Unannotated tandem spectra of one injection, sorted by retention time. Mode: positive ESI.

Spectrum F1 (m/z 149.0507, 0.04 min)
msms = {
    105.0301: 100,
    106.0332: 15,
    118.9571: 4
}

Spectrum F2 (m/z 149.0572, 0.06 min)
msms = {
    105.0300: 27,
    149.0573: 100
}

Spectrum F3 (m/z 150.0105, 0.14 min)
msms = {
    105.0330: 100,
    126.9905: 48,
    130.9629: 35,
    150.0103: 71
}

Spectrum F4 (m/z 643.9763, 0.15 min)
msms = {
    149.0581: 55,
    232.9044: 38,
    407.0636: 53,
    430.8442: 47,
    492.8553: 43,
    533.8641: 51,
    540.7288: 36,
    541.4125: 49,
    568.0440: 34,
    592.4042: 55,
    594.9860: 55,
    632.8364: 45,
    640.9647: 38,
    641.0021: 100
}

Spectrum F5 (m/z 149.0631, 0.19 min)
msms = {
    105.0288: 100,
    105.9985: 20,
    106.0214: 14,
    106.9971: 14,
    110.0046: 44,
    118.9649: 20,
    128.0110: 39,
    130.9577: 20,
    131.9997: 19,
    146.0330: 20
}

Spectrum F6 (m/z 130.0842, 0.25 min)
msms = {
    84.0398: 3,
    84.0761: 25,
    85.0780: 1,
    108.0486: 1,
    112.0796: 2,
    112.1038: 1,
    113.0897: 1,
    116.9802: 1,
    117.9857: 1,
    119.0206: 1,
    127.0395: 1,
    128.0194: 3,
    130.0838: 100
}

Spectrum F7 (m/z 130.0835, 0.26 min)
msms = {
    82.0624: 3,
    84.0400: 7,
    84.0765: 26,
    101.0299: 2,
    102.9644: 1,
    106.0756: 2,
    111.0777: 1,
    112.0863: 3,
    124.0224: 2,
    130.0839: 100
}

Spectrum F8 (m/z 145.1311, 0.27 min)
msms = {
    85.0112: 10,
    85.0272: 11,
    86.0902: 20,
    87.0358: 7,
    97.0255: 14,
    101.0552: 10,
    121.0087: 8,
    126.0110: 7,
    127.0363: 10,
    128.1039: 31,
    130.0475: 7,
    130.0836: 15,
    133.0157: 7,
    145.1309: 100
}

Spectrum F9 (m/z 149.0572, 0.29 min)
msms = {
    84.0393: 30,
    85.0438: 4,
    102.0529: 16,
    104.0094: 5,
    105.0292: 5,
    112.0836: 3,
    119.0127: 3,
    119.0338: 2,
    121.0005: 3,
    128.0190: 3,
    130.0454: 43,
    131.0489: 2,
    136.9219: 3,
    149.0582: 100
}

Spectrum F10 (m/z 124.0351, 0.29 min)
msms = {
    80.0449: 6,
    124.0353: 100
}

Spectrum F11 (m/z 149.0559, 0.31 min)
msms = {
    84.0404: 17,
    85.0232: 4,
    88.0312: 6,
    102.0514: 31,
    103.0565: 5,
    105.0312: 13,
    124.9980: 6,
    128.0167: 7,
    130.0475: 37,
    130.0774: 6,
    131.0317: 5,
    134.0221: 6,
    137.0199: 6,
    149.0568: 100
}

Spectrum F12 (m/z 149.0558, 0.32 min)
msms = {
    84.0421: 19,
    86.9763: 6,
    87.0218: 4,
    102.0324: 5,
    102.0490: 11,
    103.0541: 5,
    104.0479: 11,
    105.0308: 15,
    120.0208: 4,
    130.0475: 28,
    133.0291: 13,
    139.9146: 5,
    146.0240: 8,
    149.0572: 100
}

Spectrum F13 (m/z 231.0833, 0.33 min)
msms = {
    116.0663: 6,
    142.0824: 3,
    144.0276: 3,
    150.0301: 3,
    176.0298: 3,
    184.1054: 22,
    184.1299: 5,
    185.1111: 5,
    185.9535: 3,
    186.1086: 5,
    200.0125: 3,
    200.0852: 3,
    212.1003: 3,
    231.0839: 100
}

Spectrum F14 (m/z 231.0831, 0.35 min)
msms = {
    100.0776: 2,
    119.0842: 2,
    127.0844: 4,
    134.0649: 2,
    168.0618: 2,
    172.0243: 2,
    184.1046: 24,
    185.1183: 3,
    186.0092: 3,
    187.0189: 2,
    190.0293: 3,
    207.0047: 5,
    218.0939: 3,
    231.0823: 100
}

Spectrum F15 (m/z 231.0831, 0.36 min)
msms = {
    84.0766: 8,
    86.0942: 8,
    100.0738: 8,
    111.0397: 5,
    151.0358: 6,
    165.0627: 7,
    180.9746: 6,
    184.1067: 20,
    185.1154: 9,
    185.9698: 5,
    198.0732: 6,
    199.0606: 5,
    208.0117: 7,
    231.0819: 100
}

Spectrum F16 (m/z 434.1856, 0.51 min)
msms = {
    125.0404: 11,
    148.0770: 10,
    233.0773: 7,
    252.0754: 8,
    262.0968: 7,
    285.0820: 10,
    295.0432: 11,
    310.9437: 8,
    323.1603: 8,
    328.9873: 8,
    355.1636: 8,
    396.6958: 9,
    400.9925: 8,
    434.1893: 100
}

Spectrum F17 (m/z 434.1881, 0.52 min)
msms = {
    169.0626: 5,
    169.0956: 6,
    170.0874: 5,
    201.0649: 14,
    221.0233: 7,
    240.1679: 5,
    272.1476: 5,
    283.0871: 5,
    286.0601: 7,
    335.0732: 6,
    406.0729: 7,
    416.2004: 10,
    432.1806: 5,
    434.1902: 100
}

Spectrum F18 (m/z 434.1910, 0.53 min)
msms = {
    181.0798: 6,
    192.9750: 5,
    201.0647: 6,
    215.1888: 5,
    228.0004: 6,
    233.0833: 5,
    235.0562: 7,
    323.0586: 5,
    360.0579: 5,
    389.1694: 6,
    392.1804: 7,
    394.1823: 10,
    417.4719: 6,
    434.1887: 100
}

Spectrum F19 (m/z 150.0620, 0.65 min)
msms = {
    95.0823: 27,
    105.0306: 100,
    110.0077: 29,
    131.9983: 58,
    138.0391: 27
}

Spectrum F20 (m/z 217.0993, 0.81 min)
msms = {
    133.9149: 44,
    136.9228: 40,
    153.0551: 47,
    163.0318: 40,
    175.0281: 91,
    175.9824: 100,
    179.0017: 42,
    182.0224: 70,
    197.0093: 54,
    204.0535: 67,
    207.0614: 67
}

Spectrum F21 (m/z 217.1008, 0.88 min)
msms = {
    105.0318: 7,
    112.9999: 7,
    141.0993: 8,
    151.9761: 10,
    162.0040: 7,
    170.1215: 7,
    172.1276: 9,
    179.0034: 16,
    181.0729: 7,
    190.9547: 6,
    197.0124: 15,
    200.0578: 8,
    215.0232: 10,
    217.1047: 100
}

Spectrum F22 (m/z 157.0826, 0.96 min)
msms = {
    106.9901: 7,
    115.9583: 6,
    140.9844: 7,
    157.0826: 100
}

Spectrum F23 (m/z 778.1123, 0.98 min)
msms = {
    155.0621: 7,
    157.0796: 100,
    158.0888: 20,
    451.1526: 6,
    460.7870: 7,
    517.4988: 7,
    527.0295: 7,
    532.4354: 8,
    551.2858: 9,
    607.7630: 9,
    632.4888: 7,
    644.9503: 6,
    644.9868: 6,
    656.3912: 11
}

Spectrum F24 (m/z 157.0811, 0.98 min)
msms = {
    106.9813: 11,
    107.9905: 7,
    110.0933: 9,
    113.0435: 5,
    114.9521: 9,
    117.9775: 6,
    124.9697: 8,
    125.0049: 7,
    133.9760: 6,
    147.0303: 10,
    152.9868: 8,
    157.0796: 100
}

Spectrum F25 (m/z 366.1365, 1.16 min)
msms = {
    125.0223: 6,
    196.9733: 6,
    226.0186: 9,
    300.1242: 6,
    319.9234: 8,
    344.8795: 6,
    364.4435: 7,
    366.1375: 100
}

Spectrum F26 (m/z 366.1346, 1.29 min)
msms = {
    181.0872: 12,
    185.0132: 13,
    278.9549: 12,
    315.3559: 11,
    324.9693: 13,
    340.9128: 9,
    347.1126: 13,
    364.4403: 10,
    366.1372: 100
}

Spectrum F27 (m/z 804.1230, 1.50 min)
msms = {
    181.0812: 3,
    183.0976: 100,
    184.0981: 15,
    185.1017: 5,
    308.8743: 4,
    412.3340: 4,
    495.1343: 5,
    539.4297: 5,
    561.4875: 3,
    571.9116: 4,
    622.0024: 4,
    623.9446: 4,
    644.0057: 17,
    664.8872: 4
}

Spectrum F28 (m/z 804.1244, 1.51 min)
msms = {
    180.0973: 6,
    181.0816: 5,
    183.0968: 100,
    184.1014: 21,
    494.8282: 5,
    565.9407: 5,
    631.9550: 6,
    644.0142: 12,
    645.0019: 5,
    658.0106: 5,
    670.4101: 7,
    701.4520: 6,
    707.5984: 5,
    739.5098: 5
}

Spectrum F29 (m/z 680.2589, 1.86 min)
msms = {
    233.0644: 9,
    238.0310: 9,
    280.0205: 7,
    334.0878: 8,
    337.1013: 32,
    338.1039: 15,
    365.0897: 11,
    365.1351: 100,
    366.1368: 30,
    369.3990: 9,
    512.9666: 9,
    520.0038: 8,
    550.0751: 11,
    597.9486: 10
}

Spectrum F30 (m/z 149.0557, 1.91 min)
msms = {
    95.0781: 3,
    98.9983: 3,
    105.0638: 5,
    129.9599: 4,
    130.0126: 4,
    130.0844: 4,
    149.0564: 100
}

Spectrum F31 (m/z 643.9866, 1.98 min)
msms = {
    194.0785: 43,
    281.0658: 43,
    317.0231: 46,
    329.9807: 46,
    331.2050: 72,
    337.1144: 52,
    338.1040: 67,
    365.3248: 52,
    490.9947: 54,
    531.9722: 50,
    551.4644: 48,
    583.1065: 52,
    622.0232: 46,
    641.0005: 100
}

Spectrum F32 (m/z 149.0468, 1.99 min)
msms = {
    105.0300: 100,
    135.0381: 63,
    137.5497: 82,
    145.5444: 39
}

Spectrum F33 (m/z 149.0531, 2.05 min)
msms = {
    105.0293: 100
}

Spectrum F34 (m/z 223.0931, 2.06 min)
msms = {
    105.0316: 11,
    122.0906: 13,
    124.0443: 11,
    163.0251: 12,
    166.1205: 13,
    177.0426: 20,
    179.0383: 11,
    181.9777: 12,
    185.1191: 10,
    186.0577: 19,
    206.0845: 14,
    216.9697: 19,
    223.0962: 100
}

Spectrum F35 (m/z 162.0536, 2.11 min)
msms = {
    105.0308: 12,
    110.0984: 7,
    121.9690: 4,
    133.0323: 7,
    144.0423: 20,
    160.0381: 6,
    162.0518: 100
}

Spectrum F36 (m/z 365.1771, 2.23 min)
msms = {
    96.0405: 13,
    148.0541: 13,
    209.9601: 12,
    231.9958: 13,
    251.1339: 11,
    295.9338: 11,
    329.0872: 10,
    331.1667: 16,
    333.6580: 12,
    347.1660: 33,
    348.1652: 14,
    357.1430: 15,
    363.1779: 15,
    365.1764: 100
}

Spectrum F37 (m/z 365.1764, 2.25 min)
msms = {
    86.0877: 8,
    124.0127: 9,
    168.0741: 7,
    185.0754: 14,
    241.0624: 8,
    266.0461: 9,
    267.1891: 9,
    322.1073: 10,
    337.8841: 8,
    347.1622: 9,
    348.1556: 9,
    363.1682: 44,
    363.2112: 10,
    365.1750: 100
}

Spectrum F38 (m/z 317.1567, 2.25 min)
msms = {
    149.0582: 100,
    150.0178: 3,
    150.0593: 16,
    169.0962: 3,
    192.0865: 3,
    215.0497: 4,
    224.0933: 5,
    258.1091: 3,
    259.1197: 5,
    270.0622: 4,
    273.1321: 5,
    275.0339: 4,
    300.1153: 4,
    317.1522: 23
}

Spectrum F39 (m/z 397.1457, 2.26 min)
msms = {
    185.0733: 6,
    190.1088: 5,
    235.0921: 7,
    250.0542: 5,
    258.1310: 6,
    259.8378: 5,
    302.0658: 7,
    317.0737: 5,
    335.0080: 5,
    337.1087: 21,
    359.0937: 6,
    379.1106: 5,
    395.2028: 6,
    397.1476: 100
}

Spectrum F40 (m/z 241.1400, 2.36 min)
msms = {
    130.0800: 7,
    155.9777: 6,
    164.0697: 6,
    165.0916: 4,
    168.0440: 8,
    187.7923: 12,
    199.2041: 8,
    205.1202: 6,
    212.0657: 9,
    216.9627: 5,
    222.0739: 5,
    223.1124: 11,
    223.1353: 6,
    241.1404: 100
}

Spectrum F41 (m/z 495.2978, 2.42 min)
msms = {
    84.0761: 6,
    211.0685: 4,
    223.0829: 4,
    271.0314: 12,
    305.0955: 4,
    339.1081: 4,
    395.2310: 4,
    396.0751: 4,
    459.8078: 4,
    467.2723: 8,
    487.2046: 5,
    491.2394: 4,
    493.2256: 6,
    495.2982: 100
}

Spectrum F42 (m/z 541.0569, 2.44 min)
msms = {
    156.0100: 15,
    267.1532: 4,
    271.0302: 100,
    272.0347: 14,
    273.0303: 9
}

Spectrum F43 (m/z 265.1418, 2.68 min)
msms = {
    154.9795: 5,
    158.9916: 6,
    185.0372: 12,
    201.0886: 8,
    212.0462: 9,
    218.9948: 7,
    229.1192: 7,
    230.1921: 7,
    231.0983: 8,
    234.9949: 7,
    239.0029: 6,
    249.0693: 6,
    249.1047: 8,
    265.1391: 100
}

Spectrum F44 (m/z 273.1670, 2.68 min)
msms = {
    91.0541: 6,
    126.0872: 6,
    134.0710: 10,
    170.0793: 5,
    192.1005: 8,
    216.7925: 9,
    223.0399: 9,
    226.1355: 6,
    227.0203: 7,
    239.0829: 6,
    245.1016: 6,
    254.9245: 6,
    261.0084: 6,
    273.1645: 100
}

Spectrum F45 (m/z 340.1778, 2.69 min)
msms = {
    87.0428: 5,
    148.1104: 4,
    157.0724: 7,
    163.0705: 13,
    229.0417: 5,
    269.0714: 6,
    279.0537: 5,
    302.1119: 5,
    313.0983: 5,
    318.6754: 5,
    324.1143: 6,
    337.1061: 17,
    338.1092: 48,
    340.1784: 100
}

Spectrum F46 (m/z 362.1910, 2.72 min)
msms = {
    110.0911: 4,
    115.0418: 3,
    139.0606: 3,
    144.0735: 5,
    197.0172: 3,
    222.0269: 3,
    243.0908: 6,
    263.1478: 3,
    288.0324: 3,
    308.1748: 3,
    317.0446: 3,
    345.1765: 4,
    360.2258: 3,
    362.1919: 100
}

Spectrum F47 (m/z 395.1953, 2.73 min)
msms = {
    143.0694: 7,
    212.1062: 8,
    269.3003: 7,
    271.1194: 100,
    272.1276: 43,
    272.1642: 7,
    273.0985: 8,
    282.1207: 7,
    308.0717: 7,
    344.0293: 7,
    348.1626: 9,
    352.6582: 7,
    370.6778: 10,
    395.1964: 73
}

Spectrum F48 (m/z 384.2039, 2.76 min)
msms = {
    89.0577: 5,
    149.0499: 4,
    167.1009: 7,
    203.0947: 6,
    258.1434: 5,
    290.0740: 6,
    318.0544: 5,
    332.7558: 5,
    366.1042: 5,
    372.7869: 5,
    374.7640: 5,
    377.1423: 5,
    382.2198: 11,
    384.2017: 100
}

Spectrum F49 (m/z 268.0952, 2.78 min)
msms = {
    114.0377: 40,
    120.0791: 50,
    121.0636: 37,
    127.0882: 52,
    141.0600: 38,
    169.0581: 38,
    184.0361: 47,
    197.0066: 100,
    206.0794: 43,
    209.1194: 100,
    220.0519: 40,
    244.0068: 37,
    249.1532: 40,
    252.0129: 50
}

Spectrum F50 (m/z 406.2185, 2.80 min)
msms = {
    149.0538: 7,
    179.0831: 4,
    188.1067: 4,
    193.1175: 4,
    218.1480: 4,
    234.0912: 4,
    245.1695: 4,
    249.0449: 4,
    272.1428: 5,
    342.0805: 5,
    352.1669: 4,
    389.1723: 4,
    404.2037: 7,
    406.2184: 100
}

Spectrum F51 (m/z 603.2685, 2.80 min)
msms = {
    245.0669: 13,
    263.0798: 7,
    291.1208: 4,
    415.1641: 100,
    416.1666: 17,
    417.1691: 8,
    433.1709: 3
}

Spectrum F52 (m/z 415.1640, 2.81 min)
msms = {
    89.0555: 31,
    90.0579: 12,
    166.0870: 16,
    177.1011: 11,
    181.0740: 9,
    188.0968: 9,
    203.1063: 11,
    219.0543: 9,
    227.0588: 19,
    245.0696: 42,
    263.0793: 74,
    263.1172: 9,
    413.2054: 11,
    415.1620: 100
}

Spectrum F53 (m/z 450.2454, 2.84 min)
msms = {
    144.0770: 4,
    167.0935: 2,
    202.1114: 2,
    218.0835: 2,
    241.1305: 2,
    267.1419: 2,
    297.1201: 2,
    317.7471: 2,
    378.9848: 3,
    430.2052: 2,
    442.1693: 2,
    447.2350: 2,
    447.7274: 3,
    450.2437: 100
}

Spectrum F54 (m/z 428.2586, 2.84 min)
msms = {
    89.0561: 100,
    102.0623: 14,
    124.0739: 11,
    133.0833: 96,
    144.0796: 9,
    155.0960: 42,
    177.1120: 56,
    199.1241: 37,
    225.2149: 10,
    243.1492: 11,
    301.1219: 12,
    352.0727: 12,
    362.1399: 10,
    426.1493: 11
}

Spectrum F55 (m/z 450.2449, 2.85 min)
msms = {
    89.0590: 5,
    132.0972: 6,
    133.0821: 3,
    144.0741: 7,
    185.0753: 3,
    188.1012: 4,
    237.1347: 4,
    415.8896: 3,
    441.6819: 4,
    447.2339: 11,
    447.7708: 4,
    448.2152: 3,
    448.2443: 7,
    450.2432: 100
}

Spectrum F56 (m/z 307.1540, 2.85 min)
msms = {
    101.0510: 9,
    120.0402: 9,
    161.0570: 8,
    171.0025: 8,
    180.1031: 29,
    181.1006: 11,
    202.0523: 9,
    213.0524: 11,
    276.0869: 9,
    283.1047: 8,
    284.1432: 8,
    290.1499: 14,
    305.1777: 10,
    307.1555: 100
}

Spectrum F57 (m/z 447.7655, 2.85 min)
msms = {
    133.0833: 100,
    144.0697: 58,
    145.0447: 29,
    168.1002: 24,
    177.1142: 25,
    177.1280: 29,
    188.1029: 23,
    221.1404: 27,
    247.1708: 28,
    260.0241: 27,
    327.0702: 23,
    359.0633: 24,
    389.0526: 24,
    439.2429: 32
}

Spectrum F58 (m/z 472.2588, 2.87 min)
msms = {
    89.0566: 3,
    144.0751: 3,
    166.0904: 4,
    169.0544: 2,
    177.1075: 2,
    188.1030: 2,
    347.1794: 2,
    360.1802: 2,
    395.1832: 2,
    461.2632: 2,
    469.2481: 5,
    469.7594: 3,
    470.2566: 3,
    472.2572: 100
}

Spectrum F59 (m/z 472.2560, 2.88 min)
msms = {
    89.0566: 4,
    133.0828: 7,
    144.0732: 8,
    177.1100: 5,
    232.1306: 6,
    311.1273: 4,
    364.7148: 4,
    400.1471: 3,
    469.2482: 10,
    469.3146: 5,
    469.7507: 11,
    470.2382: 8,
    470.3026: 3,
    472.2589: 100
}

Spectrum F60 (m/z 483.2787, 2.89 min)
msms = {
    89.0556: 73,
    133.0837: 100,
    144.0749: 83,
    166.0896: 63,
    177.1104: 51,
    188.1031: 34,
    199.1278: 19,
    210.1129: 26,
    232.1298: 21,
    254.1424: 27,
    309.1693: 16,
    438.2373: 15,
    480.2505: 19,
    481.1971: 15
}

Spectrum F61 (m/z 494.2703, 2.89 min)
msms = {
    130.0740: 2,
    133.0860: 2,
    151.0345: 3,
    177.1101: 3,
    215.0881: 2,
    232.1272: 8,
    303.1171: 2,
    369.1615: 4,
    397.0233: 2,
    483.2836: 4,
    491.2618: 10,
    491.7566: 4,
    492.1619: 2,
    494.2698: 100
}

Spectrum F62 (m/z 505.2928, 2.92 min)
msms = {
    133.0827: 30,
    156.0781: 12,
    166.0840: 17,
    179.0001: 12,
    215.0215: 12,
    233.0765: 12,
    267.0479: 21,
    285.0665: 20,
    295.0485: 100,
    296.0524: 24,
    313.0605: 86,
    314.0601: 20,
    459.1353: 17,
    505.2985: 12
}

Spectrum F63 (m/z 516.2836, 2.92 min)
msms = {
    89.0601: 5,
    133.0839: 6,
    155.0999: 4,
    177.1232: 8,
    188.1029: 7,
    230.0723: 6,
    265.0052: 5,
    302.9823: 4,
    324.0250: 5,
    513.2786: 4,
    513.7318: 5,
    513.7596: 6,
    514.2732: 5,
    516.2823: 100
}

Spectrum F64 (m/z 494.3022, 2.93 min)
msms = {
    89.0536: 9,
    133.0833: 16,
    249.0410: 14,
    267.0551: 46,
    283.0836: 10,
    285.0178: 15,
    285.0646: 29,
    287.0162: 10,
    301.0947: 20,
    303.0284: 100,
    304.0323: 10,
    305.0258: 15,
    311.0811: 12,
    459.1349: 29
}

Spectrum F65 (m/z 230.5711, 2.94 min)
msms = {
    105.0304: 100,
    106.0327: 10,
    145.0154: 6,
    149.0567: 23,
    150.0594: 7,
    160.9897: 10,
    163.0256: 15,
    178.9998: 23,
    180.0031: 7,
    181.0369: 13,
    197.0108: 31,
    207.0539: 16,
    215.0224: 25,
    225.0683: 12
}

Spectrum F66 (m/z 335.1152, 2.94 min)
msms = {
    105.0307: 6,
    207.0557: 3,
    230.0689: 100,
    231.0706: 6,
    267.0515: 5,
    285.0650: 4
}

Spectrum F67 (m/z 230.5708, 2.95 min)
msms = {
    105.0297: 100,
    106.0344: 6,
    145.0167: 11,
    149.0583: 36,
    160.9893: 25,
    163.0265: 33,
    179.0014: 23,
    181.0313: 8,
    188.9883: 7,
    197.0110: 34,
    207.0536: 20,
    212.1011: 8,
    215.0185: 34,
    225.0663: 6
}

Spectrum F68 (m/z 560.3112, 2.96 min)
msms = {
    133.0819: 6,
    146.0910: 5,
    168.1064: 4,
    232.1319: 6,
    303.1685: 4,
    351.1744: 5,
    391.0971: 3,
    549.3144: 6,
    549.8126: 4,
    557.3029: 8,
    557.8035: 10,
    558.2960: 5,
    558.3309: 4,
    560.3129: 100
}

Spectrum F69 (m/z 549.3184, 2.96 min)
msms = {
    89.0556: 4,
    133.0828: 3,
    144.0740: 5,
    166.0902: 3,
    210.1147: 3,
    221.1333: 4,
    233.0781: 15,
    337.1060: 100,
    338.1053: 16,
    547.3362: 4
}

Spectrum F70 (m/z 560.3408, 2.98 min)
msms = {
    89.0553: 27,
    124.0764: 18,
    133.0839: 100,
    155.0923: 18,
    156.0999: 17,
    177.1102: 48,
    221.1366: 40,
    291.0563: 15,
    337.1054: 73,
    338.1062: 21,
    430.4582: 14,
    481.2229: 22,
    525.1760: 15,
    557.2975: 16
}

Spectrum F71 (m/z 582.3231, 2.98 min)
msms = {
    83.0451: 5,
    89.0552: 15,
    124.0802: 6,
    133.0832: 20,
    166.0976: 5,
    175.0975: 12,
    177.1149: 10,
    199.1333: 5,
    210.1172: 7,
    531.2748: 5,
    579.3587: 9,
    579.8181: 7,
    580.2410: 6,
    582.3227: 100
}

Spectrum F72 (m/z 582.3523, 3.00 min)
msms = {
    89.0553: 40,
    133.0839: 68,
    155.0987: 35,
    177.1100: 100,
    199.1239: 19,
    221.1367: 22,
    265.1427: 18,
    303.1605: 18,
    438.7238: 19,
    570.2343: 20,
    571.3259: 25,
    579.3080: 29,
    580.3306: 22,
    580.3675: 29
}

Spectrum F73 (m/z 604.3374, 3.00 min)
msms = {
    116.0690: 4,
    140.0697: 3,
    144.0775: 3,
    210.1186: 3,
    235.0430: 3,
    288.1234: 3,
    366.0487: 4,
    456.6708: 3,
    550.2601: 3,
    570.9147: 3,
    600.2905: 3,
    601.8085: 4,
    602.3276: 3,
    604.3365: 100
}

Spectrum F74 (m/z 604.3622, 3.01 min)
msms = {
    80.0504: 27,
    89.0555: 31,
    102.0659: 33,
    133.0815: 100,
    155.0965: 26,
    177.1105: 71,
    199.1324: 28,
    221.1411: 76,
    230.1400: 30,
    243.1558: 24,
    337.1112: 29,
    570.1534: 24,
    593.8466: 28,
    601.8591: 28
}

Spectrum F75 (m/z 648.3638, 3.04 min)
msms = {
    89.0552: 5,
    177.1104: 11,
    251.0863: 4,
    337.1031: 100,
    337.3787: 4,
    338.1127: 14,
    398.2322: 5,
    410.1049: 4,
    418.4396: 5,
    645.3033: 5,
    645.3417: 5,
    645.8928: 6,
    646.3804: 5,
    648.3632: 25
}

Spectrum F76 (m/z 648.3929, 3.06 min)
msms = {
    121.0963: 5,
    133.0840: 12,
    149.0587: 5,
    183.0502: 6,
    265.1638: 5,
    337.1045: 100,
    338.1083: 16,
    470.6575: 5,
    485.0723: 4,
    485.1342: 6,
    498.8776: 4,
    542.5038: 5,
    613.9504: 5,
    645.2661: 6
}

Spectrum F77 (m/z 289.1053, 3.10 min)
msms = {
    150.1264: 8,
    151.1039: 4,
    156.1053: 7,
    166.0847: 17,
    185.1314: 7,
    210.0786: 8,
    214.1279: 4,
    221.0500: 5,
    231.0641: 18,
    243.1183: 5,
    246.0444: 5,
    283.2030: 6,
    286.2102: 6,
    289.1043: 100
}

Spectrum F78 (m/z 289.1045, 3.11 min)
msms = {
    107.0476: 6,
    147.1170: 8,
    155.0942: 7,
    185.1309: 8,
    223.0981: 6,
    231.0655: 13,
    232.0722: 6,
    253.0845: 6,
    256.2610: 9,
    260.0771: 12,
    265.1073: 7,
    266.0651: 9,
    272.1627: 9,
    289.1078: 100
}

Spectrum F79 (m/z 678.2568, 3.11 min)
msms = {
    206.1121: 28,
    208.1287: 20,
    246.1509: 15,
    278.1193: 15,
    322.1102: 58,
    329.1858: 95,
    330.1919: 17,
    331.2013: 86,
    337.1065: 47,
    365.1331: 100,
    366.1362: 17,
    447.1984: 22,
    555.1825: 16,
    678.2518: 23
}

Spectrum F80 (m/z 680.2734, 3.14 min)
msms = {
    206.1158: 31,
    208.1326: 24,
    278.1176: 23,
    322.1108: 33,
    323.1164: 10,
    329.1877: 29,
    331.2007: 100,
    332.2055: 27,
    337.1045: 18,
    365.1362: 45,
    366.1477: 10,
    447.1946: 19,
    555.1932: 13,
    680.2734: 28
}

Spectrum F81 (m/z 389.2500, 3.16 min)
msms = {
    149.0612: 4,
    172.1003: 4,
    189.0500: 4,
    215.1214: 4,
    223.1647: 5,
    227.2104: 4,
    288.0950: 4,
    314.0349: 4,
    349.1113: 5,
    359.1078: 4,
    368.1145: 5,
    382.7065: 4,
    387.1864: 5,
    389.2503: 100
}

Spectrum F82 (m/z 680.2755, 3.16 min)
msms = {
    206.1184: 21,
    208.1310: 25,
    278.1220: 25,
    322.1061: 25,
    329.1815: 20,
    331.2006: 100,
    332.1977: 24,
    337.1028: 40,
    365.1311: 50,
    366.1438: 19,
    447.1946: 28,
    555.1883: 11,
    556.1981: 12,
    680.2750: 25
}

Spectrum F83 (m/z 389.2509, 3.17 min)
msms = {
    150.0525: 6,
    175.1185: 7,
    229.1950: 7,
    242.1136: 7,
    275.0817: 5,
    277.2169: 6,
    285.1795: 7,
    331.0791: 6,
    333.7497: 7,
    366.2453: 9,
    370.2057: 9,
    387.1761: 6,
    387.2332: 14,
    389.2501: 100
}

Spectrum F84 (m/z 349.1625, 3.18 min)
msms = {
    83.0786: 9,
    147.0784: 6,
    163.0683: 7,
    166.0831: 6,
    199.0253: 7,
    209.1084: 6,
    290.1147: 7,
    294.2438: 6,
    320.9131: 9,
    323.1973: 7,
    327.0493: 7,
    347.1156: 16,
    347.1764: 14,
    349.1599: 100
}

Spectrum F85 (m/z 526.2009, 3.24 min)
msms = {
    79.0405: 10,
    138.0461: 12,
    249.1081: 12,
    309.0972: 13,
    309.2215: 11,
    372.1709: 12,
    401.1216: 100,
    402.1225: 30,
    403.1066: 17,
    442.6860: 11,
    489.3736: 11,
    500.1540: 12,
    523.2422: 12,
    526.2010: 31
}

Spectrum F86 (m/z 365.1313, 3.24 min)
msms = {
    159.1157: 46,
    165.0864: 49,
    173.0943: 49,
    196.1012: 74,
    198.0518: 46,
    223.0894: 51,
    224.0688: 58,
    292.1264: 49,
    321.1079: 56,
    328.0644: 49,
    342.1140: 54,
    346.0940: 46,
    355.7240: 84,
    363.2205: 100
}

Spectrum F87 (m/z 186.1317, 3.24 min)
msms = {
    86.0308: 6,
    89.0313: 8,
    97.0608: 5,
    107.0494: 13,
    114.9493: 5,
    118.9573: 5,
    121.0602: 6,
    127.0931: 13,
    145.1048: 32,
    163.1135: 100,
    164.1143: 7,
    167.0659: 6,
    181.1253: 43,
    186.1317: 15
}

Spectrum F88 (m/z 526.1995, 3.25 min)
msms = {
    80.0521: 7,
    133.0878: 8,
    177.1036: 9,
    194.0245: 6,
    197.0958: 6,
    357.1445: 12,
    363.1602: 6,
    383.1115: 8,
    401.1167: 100,
    402.1224: 23,
    403.1095: 8,
    412.1864: 6,
    423.4902: 7,
    468.9688: 7
}

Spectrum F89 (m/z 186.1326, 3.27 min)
msms = {
    75.0236: 8,
    105.0300: 6,
    107.0408: 6,
    112.9431: 6,
    127.0900: 22,
    128.9486: 6,
    145.1019: 24,
    152.0570: 6,
    163.1148: 100,
    163.9468: 9,
    164.0800: 8,
    166.0923: 8,
    181.1237: 22,
    186.1328: 37
}

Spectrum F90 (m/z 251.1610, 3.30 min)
msms = {
    154.9792: 5,
    163.1107: 10,
    233.0316: 5,
    233.0773: 6,
    234.1469: 5,
    245.0672: 5,
    249.1419: 4,
    251.1626: 100
}

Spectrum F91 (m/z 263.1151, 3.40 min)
msms = {
    100.9968: 4,
    139.0734: 5,
    139.0928: 4,
    147.0007: 5,
    153.0889: 7,
    159.1161: 4,
    163.0752: 4,
    218.0806: 5,
    223.1268: 4,
    234.1467: 5,
    238.9376: 4,
    255.1365: 4,
    261.1090: 100,
    263.1150: 32
}

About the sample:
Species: Homo sapiens
Instrument: maXis
Material: feces
Clinical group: healthy
Project: DrugMetabolism
MassIVE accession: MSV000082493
